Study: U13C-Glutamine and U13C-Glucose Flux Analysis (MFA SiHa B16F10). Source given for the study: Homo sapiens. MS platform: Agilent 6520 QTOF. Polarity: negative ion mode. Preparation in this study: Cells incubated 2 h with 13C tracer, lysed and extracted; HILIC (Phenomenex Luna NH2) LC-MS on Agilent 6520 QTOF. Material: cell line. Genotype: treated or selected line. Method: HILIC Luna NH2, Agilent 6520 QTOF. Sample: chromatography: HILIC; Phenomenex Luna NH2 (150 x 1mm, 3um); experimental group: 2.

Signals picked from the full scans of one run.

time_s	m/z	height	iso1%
1052	362.054	1.0e3	-
1053	176.981	3.1e3	-
1053	303.083	1.3e3	-
1053	140.938	1.2e3	-
1053	177.046	1.2e3	-
1053	307.083	1.1e3	-
1053	475.303	1.1e3	-
1055	247.057	1.0e3	-
1056	294.886	1.2e3	-
1056	370.866	1.0e3	-
1057	332.853	1.3e3	-
1057	367.070	1.0e3	-
1059	447.277	1.6e3	-
1060	459.305	1.1e3	-
1061	275.106	1.2e3	-
1061	404.231	9.5e2	-
1062	188.936	1.3e3	-
1063	197.907	9.6e2	-
1064	220.887	1.8e3	-
1065	236.863	1.4e3	-
1066	208.070	1.4e3	-
1067	685.201	3.0e3	45
1067	204.913	2.7e3	-
1067	249.017	1.5e3	-
1067	473.287	1.2e3	-
1068	253.020	1.4e3	-
1068	196.992	1.2e3	-
1068	152.932	1.1e3	-
1071	294.885	1.5e3	-
1073	288.908	1.1e3	-
1074	370.868	1.6e3	-
1074	422.091	1.5e3	-
1074	475.303	1.1e3	-
1075	192.069	1.3e3	-
1076	188.903	2.2e3	-
1076	263.008	2.1e3	-
1076	255.234	1.2e3	-
1076	253.022	1.2e3	-
1076	236.864	1.2e3	-
1076	330.895	9.6e2	-
